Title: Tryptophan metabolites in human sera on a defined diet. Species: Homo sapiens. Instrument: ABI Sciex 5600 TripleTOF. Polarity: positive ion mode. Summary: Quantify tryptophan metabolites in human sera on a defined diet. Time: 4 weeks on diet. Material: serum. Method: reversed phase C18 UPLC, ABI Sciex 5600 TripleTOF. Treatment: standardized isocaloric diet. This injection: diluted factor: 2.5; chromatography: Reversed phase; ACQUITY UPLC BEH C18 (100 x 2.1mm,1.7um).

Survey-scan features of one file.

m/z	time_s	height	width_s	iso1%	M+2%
207.197	745	4.0e2	23	-	-
213.132	745	3.9e2	16	-	-
150.143	745	3.4e2	23	-	-
353.237	745	3.3e2	9	-	-
100.965	745	3.3e2	14	-	-
114.101	745	3.1e2	23	-	-
220.204	745	3.1e2	21	-	-
153.107	745	2.7e2	18	-	-
234.117	745	2.7e2	16	-	-
91.061	745	2.5e2	14	-	-
185.137	745	2.4e2	28	-	-
187.081	745	2.1e2	46	-	-
181.141	745	1.8e2	23	-	-
169.105	745	1.7e2	18	-	-
357.321	748	8.7e2	21	-	-
464.342	748	6.3e2	23	-	-
441.263	748	4.1e2	16	-	-
337.240	748	3.6e2	57	-	-
393.345	748	2.8e2	25	-	-
67.034	748	2.8e2	21	-	-
69.049	748	2.5e2	25	-	-
373.268	748	2.4e2	21	-	-
181.178	748	2.4e2	21	-	-
269.207	748	2.3e2	14	-	-
370.805	748	1.5e2	21	-	-
145.969	748	1.1e2	51	-	-
293.172	748	1.0e2	53	-	-
478.258	752	1.1e3	16	-	-
355.307	752	8.9e2	23	-	-
56.053	752	6.3e2	14	-	-
347.223	752	6.2e2	18	-	-
313.182	752	3.9e2	30	-	-
225.210	752	3.4e2	12	-	-
315.255	752	3.0e2	23	-	-
123.128	752	2.8e2	14	-	-
255.189	752	2.4e2	16	-	-
135.129	752	1.7e2	23	-	-
169.140	752	1.7e2	34	-	-
183.158	752	1.6e2	23	-	-
337.203	752	1.3e2	23	-	-
473.339	754	8.3e2	12	-	-
276.226	757	1.1e3	14	-	-
281.206	757	8.8e2	14	-	-
312.291	757	6.9e2	44	-	-
241.208	757	6.4e2	16	-	-
193.143	757	4.9e2	30	-	-
223.194	757	3.3e2	44	-	-
200.187	757	2.8e2	28	-	-
147.131	757	2.1e2	23	-	-
309.205	757	2.1e2	57	-	-
447.315	759	7.7e2	18	-	-
277.212	759	7.6e2	7	-	-
333.247	759	4.0e2	14	-	-
209.177	759	2.4e2	18	-	-
319.228	761	6.0e2	9	-	-
386.375	761	4.1e2	9	-	-
333.209	761	3.2e2	9	-	-
225.175	761	3.1e2	11	-	-
251.266	761	2.9e2	41	-	-
293.245	761	1.8e2	23	-	-
441.304	761	1.8e2	23	-	-
311.260	761	1.2e2	18	-	-
487.353	764	6.7e2	9	-	-
449.393	764	6.0e2	14	-	-
368.286	764	5.4e2	28	-	-
328.289	764	5.3e2	23	-	-
409.395	764	3.3e2	9	-	-
469.339	764	2.3e2	18	-	-
279.265	764	2.2e2	41	-	-
315.311	764	2.2e2	9	-	-
281.279	764	2.1e2	28	-	-
415.286	764	2.0e2	23	-	-
351.220	764	1.9e2	44	-	-
371.360	764	1.9e2	32	-	-
252.264	764	1.7e2	9	-	-
335.336	764	1.2e2	14	-	-
316.322	766	1.1e3	9	-	-
262.283	766	8.5e2	9	-	-
339.311	766	5.7e2	16	-	-
451.286	766	4.4e2	16	-	-
423.291	766	2.7e2	12	-	-
364.327	766	2.7e2	16	-	-
324.329	766	2.6e2	16	-	-
303.189	768	2.0e2	11	-	-
222.174	768	1.7e2	41	-	-
251.192	768	1.5e2	14	-	-
308.256	771	9.5e2	14	-	-
471.355	771	4.1e2	16	-	-
184.093	773	7.0e2	32	-	-
456.410	773	6.1e2	11	-	-
171.119	773	5.2e2	23	-	-
252.260	773	5.2e2	11	-	-
374.276	773	4.6e2	11	-	-
352.261	773	4.2e2	11	-	-
181.105	773	4.1e2	16	-	-
263.193	773	3.4e2	34	-	-
483.412	773	2.5e2	11	-	-
317.326	773	2.2e2	16	-	-
446.329	773	2.0e2	21	-	-
317.213	773	1.9e2	41	-	-
